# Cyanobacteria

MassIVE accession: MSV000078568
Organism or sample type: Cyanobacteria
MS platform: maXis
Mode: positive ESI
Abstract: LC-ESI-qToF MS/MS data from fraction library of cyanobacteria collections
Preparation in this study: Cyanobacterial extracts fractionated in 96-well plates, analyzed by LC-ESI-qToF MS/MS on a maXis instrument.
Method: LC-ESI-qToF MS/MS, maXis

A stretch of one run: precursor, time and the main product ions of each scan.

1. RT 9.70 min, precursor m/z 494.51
[115.44,25]
[123.98,26]
[136.43,32]
[159.53,30]
[207.34,36]
[220.94,29]
[226.95,224]
[242.81,27]
[288.92,115]
[309.14,26]
[328.03,29]
[332.07,29]
[344.35,26]
[355.11,25]
[374.98,35]
[378.83,28]
[378.86,30]
[382.33,25]
[400.01,26]
[447.53,32]
[451.79,35]
[453.34,25]
[453.78,37]
[468.89,25]
[489.80,26]
[491.28,32]
[494.56,999]
[494.86,36]

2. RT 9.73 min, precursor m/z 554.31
[77.27,29]
[136.12,29]
[158.96,32]
[191.91,41]
[262.13,35]
[273.21,27]
[276.94,29]
[285.66,38]
[348.91,41]
[419.00,29]
[420.94,31]
[441.30,35]
[450.80,32]
[511.77,28]
[527.98,37]
[534.42,29]
[538.01,34]
[540.51,29]
[543.37,29]
[543.88,45]
[551.11,35]
[551.29,28]
[551.34,46]
[552.39,85]
[552.60,50]
[553.98,36]
[554.12,41]
[554.37,999]

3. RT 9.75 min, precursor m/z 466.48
[118.94,36]
[186.18,33]
[224.10,34]
[226.96,35]
[227.22,33]
[228.25,33]
[242.16,37]
[242.24,39]
[270.24,33]
[271.31,35]
[287.04,41]
[317.96,43]
[321.04,34]
[353.05,37]
[358.37,41]
[376.22,36]
[377.01,37]
[388.81,34]
[402.81,37]
[425.14,38]
[446.33,37]
[463.29,38]
[464.26,34]
[464.37,155]
[466.32,68]
[466.45,39]
[466.49,39]
[466.53,999]

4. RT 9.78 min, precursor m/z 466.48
[206.12,75]
[226.95,80]
[242.29,65]
[270.24,61]
[288.93,65]
[322.82,75]
[338.18,66]
[389.79,72]
[434.88,86]
[464.38,94]
[464.51,73]
[466.36,86]
[466.54,999]
[466.83,82]

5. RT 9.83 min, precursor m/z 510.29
[46.28,50]
[102.07,66]
[153.71,53]
[226.95,67]
[232.13,56]
[254.15,55]
[276.15,50]
[306.90,99]
[347.78,53]
[373.72,55]
[414.26,48]
[418.24,51]
[442.30,77]
[442.88,48]
[445.24,51]
[461.87,54]
[463.24,53]
[489.80,52]
[499.35,89]
[499.86,102]
[507.33,76]
[508.36,68]
[508.47,48]
[508.58,663]
[509.98,50]
[510.24,58]
[510.35,999]
[510.58,111]

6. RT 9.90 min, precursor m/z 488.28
[142.18,26]
[216.91,31]
[219.57,32]
[226.95,29]
[254.14,25]
[257.19,28]
[278.18,29]
[288.93,26]
[290.08,32]
[307.17,28]
[308.87,25]
[325.15,31]
[365.15,31]
[373.23,43]
[418.98,31]
[420.92,38]
[425.00,33]
[431.27,31]
[446.23,33]
[459.94,27]
[477.33,27]
[484.98,27]
[485.30,35]
[485.34,85]
[486.35,46]
[488.33,999]
[488.48,29]
[488.53,27]

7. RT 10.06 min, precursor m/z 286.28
[98.04,40]
[107.97,35]
[117.10,35]
[143.07,38]
[154.90,48]
[165.16,36]
[167.14,35]
[184.39,28]
[215.20,35]
[215.89,26]
[216.92,40]
[219.69,32]
[220.94,40]
[224.26,25]
[240.87,26]
[243.89,35]
[245.87,24]
[247.58,29]
[261.93,33]
[264.88,30]
[268.31,28]
[269.87,32]
[282.90,24]
[284.30,170]
[284.33,46]
[286.03,30]
[286.19,26]
[286.31,999]

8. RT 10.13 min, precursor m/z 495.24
[211.22,5]
[213.93,6]
[226.95,79]
[242.85,5]
[243.95,5]
[260.90,5]
[288.92,10]
[292.96,5]
[361.96,5]
[362.93,6]
[375.30,5]
[381.44,5]
[382.81,5]
[414.19,5]
[421.08,6]
[430.91,12]
[455.13,5]
[460.85,5]
[485.43,6]
[489.80,6]
[492.56,9]
[495.11,6]
[495.19,7]
[495.30,999]
[495.38,11]
[495.57,80]

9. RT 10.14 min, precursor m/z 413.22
[189.02,187]
[197.10,61]
[216.92,62]
[301.15,81]
[347.25,54]
[347.80,93]
[369.15,57]
[371.17,54]
[386.25,70]
[410.47,134]
[411.21,51]
[411.31,45]
[411.47,70]
[413.27,999]

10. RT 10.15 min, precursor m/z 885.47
[226.95,91]
[294.94,89]
[301.14,109]
[305.13,87]
[352.89,75]
[410.47,218]
[412.51,79]
[413.26,444]
[414.27,115]
[414.76,83]
[415.27,77]
[417.38,89]
[465.15,103]
[465.26,79]
[480.89,81]
[494.56,133]
[495.30,999]
[495.57,133]
[496.30,311]
[496.57,141]
[522.60,85]
[644.38,75]
[651.73,81]
[678.77,91]
[747.29,91]
[754.73,77]
[835.43,93]
[878.74,75]

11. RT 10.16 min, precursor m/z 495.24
[158.97,17]
[221.92,10]
[226.95,133]
[242.91,10]
[247.88,10]
[257.07,11]
[294.94,11]
[304.72,14]
[314.27,10]
[333.94,12]
[352.02,10]
[362.93,50]
[381.81,12]
[426.82,11]
[430.92,17]
[440.25,10]
[453.81,14]
[460.27,10]
[463.88,10]
[471.79,17]
[478.48,12]
[492.55,13]
[493.23,11]
[493.40,12]
[493.55,11]
[494.98,11]
[495.30,999]
[495.57,167]

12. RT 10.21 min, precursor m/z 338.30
[109.10,47]
[111.08,33]
[111.12,30]
[139.11,31]
[139.15,35]
[149.13,35]
[149.16,38]
[153.13,32]
[156.14,108]
[164.16,35]
[167.15,31]
[180.17,32]
[184.17,56]
[226.22,33]
[229.01,35]
[241.24,32]
[254.24,39]
[268.27,37]
[280.30,33]
[291.17,37]
[296.29,33]
[298.31,43]
[304.31,83]
[321.32,245]
[322.31,43]
[336.14,37]
[338.18,33]
[338.34,999]

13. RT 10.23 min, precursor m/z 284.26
[109.10,9]
[134.94,8]
[152.15,8]
[161.13,9]
[165.12,7]
[167.19,7]
[176.29,10]
[180.78,8]
[200.86,8]
[201.05,9]
[212.13,7]
[217.09,7]
[219.11,9]
[221.10,7]
[224.08,7]
[229.89,8]
[241.30,10]
[242.27,7]
[247.25,7]
[248.26,9]
[263.32,8]
[265.28,8]
[266.29,12]
[268.31,9]
[284.13,7]
[284.19,8]
[284.30,999]

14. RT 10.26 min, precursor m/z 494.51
[135.01,64]
[158.24,67]
[162.94,45]
[163.91,45]
[226.41,46]
[226.95,157]
[233.80,47]
[270.31,47]
[288.93,59]
[290.92,52]
[311.82,42]
[357.15,59]
[362.92,56]
[372.87,42]
[381.30,102]
[407.20,52]
[408.24,67]
[424.88,47]
[428.63,52]
[453.79,50]
[469.81,36]
[489.10,42]
[492.53,83]
[494.57,999]
[494.68,47]

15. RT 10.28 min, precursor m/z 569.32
[83.50,48]
[86.89,37]
[94.07,37]
[116.53,37]
[158.97,76]
[173.15,71]
[226.95,544]
[227.95,80]
[235.13,40]
[294.94,168]
[298.02,42]
[298.22,37]
[320.90,52]
[330.54,54]
[362.93,337]
[366.84,37]
[430.92,137]
[431.92,81]
[437.15,37]
[454.95,43]
[455.35,44]
[455.49,38]
[498.90,41]
[509.98,40]
[518.74,46]
[526.69,39]
[563.13,46]
[569.38,999]

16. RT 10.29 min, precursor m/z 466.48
[113.12,52]
[200.95,48]
[242.29,99]
[262.92,62]
[265.96,48]
[309.86,78]
[322.18,63]
[337.23,59]
[362.93,50]
[370.27,55]
[395.23,60]
[427.30,47]
[430.94,59]
[463.30,55]
[464.73,50]
[466.32,126]
[466.53,999]

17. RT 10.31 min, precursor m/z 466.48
[69.41,69]
[105.07,76]
[164.92,56]
[217.04,60]
[226.96,140]
[270.31,56]
[284.82,88]
[332.70,68]
[352.80,60]
[449.27,60]
[450.75,69]
[460.23,61]
[463.83,50]
[466.45,60]
[466.53,999]
[466.82,72]

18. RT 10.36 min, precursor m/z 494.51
[128.14,24]
[133.09,28]
[150.90,24]
[158.48,24]
[158.97,89]
[185.11,28]
[198.96,27]
[226.88,25]
[226.95,141]
[258.04,24]
[267.39,27]
[288.92,62]
[320.86,25]
[325.83,27]
[327.85,27]
[343.10,25]
[362.93,34]
[399.30,25]
[402.25,29]
[429.27,28]
[433.32,34]
[447.65,25]
[451.78,27]
[455.79,24]
[471.80,65]
[491.43,29]
[492.55,68]
[494.57,999]

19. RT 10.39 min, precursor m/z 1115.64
[102.82,52]
[114.70,60]
[158.96,64]
[226.95,110]
[299.19,50]
[346.15,48]
[362.93,50]
[459.27,47]
[540.91,67]
[566.89,65]
[569.38,999]
[570.39,296]
[570.73,47]
[571.38,120]
[588.38,49]
[770.87,49]
[778.94,46]
[781.27,47]
[816.76,59]
[922.66,63]
[938.74,60]
[1003.76,69]
[1024.25,53]
[1031.67,50]
[1032.14,60]
[1049.22,49]
[1049.76,49]
[1054.41,48]

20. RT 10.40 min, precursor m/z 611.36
[153.17,77]
[200.95,77]
[213.06,60]
[226.95,63]
[252.87,65]
[296.36,57]
[306.89,57]
[307.98,70]
[320.86,77]
[329.25,61]
[345.12,58]
[363.99,61]
[404.92,67]
[405.92,65]
[425.33,68]
[443.89,77]
[457.25,121]
[458.28,57]
[472.91,64]
[569.38,999]
[570.32,67]
[570.38,290]
[571.40,125]
[576.38,75]
[603.61,74]
[609.24,63]
[609.42,73]
[611.43,470]

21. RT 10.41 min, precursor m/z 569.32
[143.09,10]
[153.88,10]
[158.97,63]
[165.12,11]
[173.15,11]
[195.07,13]
[223.20,12]
[226.95,125]
[227.96,16]
[265.96,10]
[272.71,12]
[294.94,34]
[295.94,13]
[306.88,11]
[345.13,25]
[362.93,89]
[413.27,12]
[414.83,11]
[430.91,75]
[457.25,30]
[480.79,11]
[498.91,15]
[502.90,12]
[533.83,13]
[564.56,12]
[569.38,999]
[569.48,15]
[569.54,12]

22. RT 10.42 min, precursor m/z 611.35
[133.99,73]
[158.96,51]
[215.16,61]
[226.96,92]
[280.89,49]
[284.27,48]
[289.25,56]
[336.93,68]
[404.91,45]
[431.76,46]
[457.26,202]
[458.25,134]
[458.39,51]
[459.26,81]
[472.91,137]
[509.55,46]
[515.77,46]
[542.82,62]
[567.93,45]
[569.32,45]
[569.38,999]
[569.50,65]
[570.39,287]
[571.37,75]
[571.39,102]
[597.03,55]
[607.82,55]
[611.42,145]

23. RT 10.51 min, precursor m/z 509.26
[133.99,50]
[139.72,52]
[145.00,53]
[158.97,60]
[221.39,48]
[226.95,257]
[263.12,50]
[306.89,179]
[308.89,124]
[331.86,57]
[367.09,50]
[371.21,54]
[371.79,46]
[411.48,52]
[439.33,71]
[441.30,52]
[442.31,59]
[444.15,47]
[444.87,48]
[445.33,47]
[450.92,52]
[453.78,47]
[466.02,52]
[471.79,75]
[474.31,49]
[507.31,54]
[509.32,999]
[509.58,320]

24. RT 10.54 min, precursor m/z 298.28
[64.68,30]
[86.72,42]
[94.46,30]
[104.09,37]
[119.19,30]
[125.48,40]
[141.11,28]
[158.48,39]
[159.98,34]
[173.54,30]
[184.89,217]
[185.89,89]
[186.89,30]
[201.10,32]
[201.64,43]
[228.96,47]
[231.87,32]
[237.11,32]
[245.16,30]
[252.97,31]
[258.29,33]
[268.31,31]
[284.16,30]
[295.17,40]
[296.12,30]
[296.17,30]
[298.16,30]
[298.31,999]

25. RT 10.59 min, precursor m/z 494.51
[155.19,20]
[158.97,65]
[226.95,237]
[244.71,21]
[270.25,108]
[271.25,20]
[272.26,19]
[288.92,32]
[311.92,20]
[362.92,54]
[430.92,25]
[435.79,20]
[452.98,20]
[492.40,480]
[492.55,40]
[494.57,999]

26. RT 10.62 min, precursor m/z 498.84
[158.97,118]
[161.53,60]
[162.14,84]
[225.76,54]
[226.95,999]
[227.95,121]
[228.95,54]
[243.28,59]
[293.96,56]
[298.91,56]
[318.87,57]
[320.87,87]
[362.93,247]
[393.15,65]
[413.26,60]
[430.91,113]
[433.24,53]
[438.16,53]
[494.55,54]
[495.57,244]
[496.32,75]
[496.57,53]
[497.24,53]
[498.83,68]

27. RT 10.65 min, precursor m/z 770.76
[92.44,115]
[142.94,102]
[158.96,205]
[165.97,123]
[174.97,99]
[205.09,93]
[215.83,89]
[226.95,999]
[227.00,95]
[229.60,93]
[247.91,89]
[362.92,117]
[394.61,136]
[428.93,91]
[430.92,275]
[472.90,87]
[487.34,99]
[498.90,199]
[566.89,329]
[567.91,99]
[611.33,121]
[634.87,166]
[663.03,102]
[678.74,110]
[698.86,119]
[733.72,91]
[768.41,89]
[770.85,149]

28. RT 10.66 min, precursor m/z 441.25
[94.00,14]
[172.12,14]
[184.89,19]
[226.95,50]
[228.02,13]
[251.57,14]
[266.65,16]
[280.12,14]
[306.90,50]
[315.16,14]
[336.58,14]
[346.79,14]
[352.97,15]
[367.81,14]
[371.17,13]
[379.07,14]
[382.04,15]
[391.71,16]
[393.83,18]
[396.16,13]
[406.22,13]
[408.27,15]
[438.29,13]
[438.51,122]
[438.89,13]
[439.29,60]
[439.51,100]
[441.30,999]

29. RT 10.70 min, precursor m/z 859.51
[158.97,128]
[216.94,116]
[218.92,96]
[226.96,344]
[227.97,90]
[262.89,105]
[263.12,90]
[292.12,92]
[303.00,88]
[320.86,90]
[352.83,94]
[399.29,90]
[430.92,109]
[437.08,83]
[438.50,216]
[439.28,141]
[441.25,92]
[441.30,999]
[442.30,458]
[443.32,101]
[479.12,101]
[522.61,128]
[523.60,88]
[528.81,94]
[570.38,96]
[623.76,88]
[813.73,101]
[817.12,86]

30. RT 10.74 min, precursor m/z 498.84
[158.97,41]
[226.95,999]
[294.94,97]
[320.86,61]
[362.93,129]
[388.86,57]
[495.57,94]
[496.58,83]

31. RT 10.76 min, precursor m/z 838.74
[106.69,80]
[158.96,133]
[184.91,88]
[224.66,88]
[226.95,999]
[227.96,122]
[242.93,88]
[294.94,257]
[314.73,85]
[362.93,175]
[424.48,96]
[430.92,297]
[431.92,90]
[459.27,93]
[480.53,82]
[498.90,170]
[499.92,122]
[566.89,636]
[567.89,96]
[569.37,104]
[575.41,107]
[634.87,443]
[702.86,791]
[703.85,112]
[703.89,114]
[770.85,145]
[771.85,93]
[838.56,147]

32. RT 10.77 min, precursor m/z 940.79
[150.68,74]
[158.96,120]
[226.96,165]
[294.94,67]
[320.88,88]
[327.58,71]
[362.93,115]
[430.91,133]
[441.27,71]
[452.85,64]
[498.91,64]
[520.54,79]
[522.51,74]
[522.60,999]
[523.61,625]
[529.48,65]
[566.89,80]
[570.40,77]
[617.34,68]
[659.28,65]
[702.85,124]
[722.54,71]
[755.08,65]
[770.84,64]
[801.69,67]
[836.71,67]
[880.83,68]
[883.80,67]

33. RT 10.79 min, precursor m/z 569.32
[90.96,32]
[90.98,30]
[118.35,29]
[158.97,94]
[159.97,31]
[169.97,30]
[175.12,31]
[178.21,27]
[224.67,32]
[226.95,514]
[227.96,60]
[237.70,31]
[270.02,38]
[294.94,162]
[359.17,35]
[362.93,472]
[363.93,74]
[364.94,36]
[430.92,289]
[431.92,47]
[457.28,34]
[498.89,39]
[500.90,28]
[502.78,33]
[566.42,30]
[566.61,40]
[569.30,35]
[569.38,999]

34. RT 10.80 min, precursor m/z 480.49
[175.16,61]
[226.95,56]
[228.23,54]
[240.79,46]
[252.87,70]
[273.15,46]
[284.81,49]
[297.24,54]
[315.16,58]
[335.87,56]
[343.16,68]
[369.12,50]
[441.30,999]
[441.37,76]
[441.72,46]
[442.30,215]
[446.86,46]
[450.23,55]
[477.30,49]
[478.64,45]
[480.55,457]

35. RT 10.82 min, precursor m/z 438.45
[61.91,44]
[85.51,63]
[184.90,51]
[191.03,58]
[214.26,54]
[226.95,50]
[243.29,52]
[262.90,43]
[272.63,52]
[279.78,44]
[287.31,50]
[315.15,75]
[318.49,44]
[320.87,43]
[347.63,65]
[354.79,48]
[364.59,51]
[371.16,46]
[372.17,54]
[387.13,51]
[411.50,45]
[416.74,52]
[421.36,44]
[427.84,45]
[435.20,44]
[436.93,46]
[438.50,999]
[438.79,53]

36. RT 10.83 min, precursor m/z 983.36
[64.52,111]
[90.98,109]
[158.97,118]
[174.94,104]
[226.95,375]
[242.93,141]
[294.95,139]
[301.22,107]
[362.93,211]
[438.50,186]
[441.30,999]
[442.31,402]
[444.19,118]
[457.25,166]
[498.92,141]
[563.21,111]
[569.38,677]
[570.38,107]
[615.77,104]
[618.15,111]
[645.16,182]
[661.19,175]
[705.18,209]
[706.18,288]
[783.76,120]
[867.81,118]
[981.47,272]
[983.47,141]

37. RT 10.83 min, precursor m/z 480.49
[114.45,64]
[171.04,56]
[184.89,64]
[196.20,77]
[226.95,49]
[228.23,54]
[250.47,72]
[252.87,59]
[253.88,57]
[256.26,65]
[260.06,62]
[268.30,67]
[319.34,72]
[419.22,80]
[438.34,67]
[439.29,59]
[441.30,999]
[442.31,169]
[443.32,93]
[447.09,57]
[459.31,80]
[474.48,77]
[478.49,56]
[478.74,85]
[480.55,606]
[480.63,139]

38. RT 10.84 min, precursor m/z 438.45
[70.00,66]
[128.95,34]
[135.99,45]
[162.07,35]
[171.00,45]
[172.13,32]
[214.25,36]
[215.45,41]
[221.16,41]
[242.28,39]
[242.75,39]
[270.28,33]
[315.18,40]
[320.86,37]
[322.87,34]
[336.45,45]
[364.93,36]
[371.17,37]
[373.13,40]
[377.15,35]
[388.06,45]
[393.31,39]
[401.09,34]
[424.61,37]
[429.60,40]
[434.44,36]
[436.40,41]
[438.50,999]

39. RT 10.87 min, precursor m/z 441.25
[315.16,7]
[320.94,6]
[438.50,127]
[439.18,5]
[439.27,6]
[439.51,104]
[441.30,999]
[441.51,8]

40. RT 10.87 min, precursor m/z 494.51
[90.98,83]
[158.96,135]
[159.00,50]
[214.88,43]
[226.22,48]
[226.95,310]
[242.28,41]
[270.31,43]
[271.32,42]
[288.24,51]
[310.84,48]
[312.83,68]
[313.84,43]
[319.81,49]
[326.14,65]
[336.81,51]
[362.92,83]
[363.07,49]
[363.79,50]
[387.76,47]
[391.33,49]
[426.98,63]
[437.01,43]
[460.29,61]
[470.30,55]
[489.80,48]
[492.54,47]
[494.56,999]

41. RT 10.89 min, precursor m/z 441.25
[306.90,9]
[315.16,9]
[438.50,142]
[439.28,8]
[439.51,96]
[441.23,7]
[441.30,999]

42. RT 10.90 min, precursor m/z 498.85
[63.60,46]
[64.67,82]
[95.12,56]
[100.15,47]
[105.03,46]
[156.58,54]
[158.97,158]
[184.89,67]
[188.91,53]
[205.30,75]
[217.10,49]
[226.95,999]
[284.71,67]
[294.94,59]
[296.33,56]
[320.86,61]
[322.67,52]
[340.57,59]
[362.93,78]
[388.85,48]
[397.25,56]
[430.91,65]
[495.56,125]
[496.30,57]
[496.57,147]
[496.82,58]
[497.32,98]
[498.55,48]

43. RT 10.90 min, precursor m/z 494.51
[53.68,58]
[109.81,64]
[113.11,62]
[158.97,88]
[186.78,52]
[199.06,51]
[204.03,49]
[220.73,50]
[226.95,236]
[265.80,50]
[282.81,46]
[294.94,46]
[341.29,48]
[346.15,52]
[357.77,45]
[370.48,56]
[411.12,51]
[421.68,46]
[424.13,45]
[425.11,55]
[427.30,52]
[449.41,45]
[476.30,48]
[478.51,51]
[491.35,49]
[492.54,56]
[494.31,50]
[494.56,999]

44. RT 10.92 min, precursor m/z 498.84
[74.82,72]
[88.28,78]
[92.06,68]
[147.06,82]
[154.41,75]
[158.97,297]
[172.14,68]
[184.89,118]
[186.79,87]
[213.98,87]
[215.50,75]
[226.31,80]
[226.95,999]
[227.96,65]
[252.88,85]
[292.97,68]
[294.94,114]
[336.80,85]
[362.93,348]
[395.74,66]
[430.92,191]
[440.32,70]
[461.97,73]
[463.21,68]
[495.57,153]
[496.32,87]
[496.57,138]
[496.81,89]

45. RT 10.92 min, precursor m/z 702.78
[74.99,96]
[144.80,78]
[149.03,82]
[156.19,91]
[158.97,293]
[162.95,76]
[226.95,792]
[230.97,75]
[275.66,76]
[294.94,153]
[298.92,75]
[318.86,80]
[334.16,75]
[362.93,353]
[362.97,76]
[430.92,999]
[431.92,80]
[498.91,279]
[522.76,78]
[544.08,78]
[566.89,282]
[569.39,93]
[631.90,84]
[634.52,82]
[638.86,76]
[698.60,80]
[702.66,84]
[702.84,98]

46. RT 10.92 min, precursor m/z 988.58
[133.98,108]
[158.97,170]
[226.96,509]
[315.15,104]
[346.80,104]
[362.93,176]
[374.01,95]
[430.92,138]
[439.51,155]
[441.30,999]
[442.31,185]
[456.84,121]
[460.82,93]
[542.97,100]
[565.26,106]
[569.39,740]
[570.38,337]
[574.86,110]
[600.28,95]
[619.19,129]
[719.86,131]
[770.84,93]
[783.86,93]
[868.70,106]
[984.48,121]
[985.46,136]
[985.67,93]
[986.49,93]

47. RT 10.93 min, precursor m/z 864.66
[158.96,139]
[200.98,62]
[213.44,71]
[226.95,209]
[228.95,54]
[318.86,55]
[320.86,185]
[346.95,92]
[382.30,66]
[388.86,114]
[430.92,130]
[438.50,58]
[441.30,636]
[442.31,999]
[443.18,62]
[443.30,361]
[444.31,58]
[449.34,71]
[451.34,55]
[455.30,58]
[498.90,67]
[515.06,79]
[638.85,55]
[660.81,105]
[691.49,62]
[763.87,72]
[782.85,62]
[804.67,59]

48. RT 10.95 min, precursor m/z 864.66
[51.58,77]
[110.14,80]
[158.97,80]
[221.10,103]
[226.95,282]
[226.98,116]
[299.19,92]
[315.15,97]
[320.86,146]
[362.93,79]
[381.15,75]
[388.85,189]
[418.54,88]
[430.92,152]
[441.30,999]
[442.30,915]
[443.31,535]
[444.31,123]
[449.40,79]
[452.56,79]
[489.88,75]
[524.87,84]
[660.83,88]
[680.63,86]
[770.89,80]
[796.79,80]
[808.22,84]
[823.40,80]

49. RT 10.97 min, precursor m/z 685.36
[75.06,64]
[140.91,70]
[187.15,67]
[205.05,84]
[226.95,408]
[226.99,68]
[227.96,71]
[242.92,67]
[253.89,66]
[263.13,97]
[264.13,94]
[267.16,66]
[309.92,64]
[362.93,133]
[401.32,111]
[413.20,66]
[417.24,88]
[430.91,83]
[447.91,130]
[502.87,90]
[504.79,71]
[569.37,71]
[599.69,66]
[643.85,66]
[683.44,81]
[683.57,352]
[685.33,74]
[685.44,999]

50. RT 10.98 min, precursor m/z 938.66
[75.61,70]
[158.97,125]
[226.47,76]
[226.95,368]
[236.06,73]
[323.98,78]
[394.78,83]
[419.33,81]
[441.30,86]
[517.46,81]
[522.60,999]
[523.60,224]
[537.21,117]
[555.24,94]
[571.22,86]
[572.20,130]
[573.20,102]
[573.88,71]
[599.19,76]
[634.89,83]
[646.78,79]
[658.26,70]
[659.21,107]
[702.90,94]
[770.85,107]
[836.72,73]
[906.82,73]
[938.53,83]

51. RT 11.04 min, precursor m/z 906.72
[63.40,99]
[158.97,191]
[200.97,90]
[226.95,999]
[235.10,84]
[263.13,87]
[294.94,167]
[362.93,256]
[430.91,266]
[442.31,87]
[488.77,87]
[492.39,87]
[494.57,237]
[498.91,244]
[520.25,124]
[521.24,87]
[526.83,85]
[547.27,89]
[566.90,338]
[569.38,85]
[631.46,116]
[632.48,102]
[634.88,479]
[702.86,320]
[770.85,387]
[770.94,177]
[903.57,609]
[904.56,569]
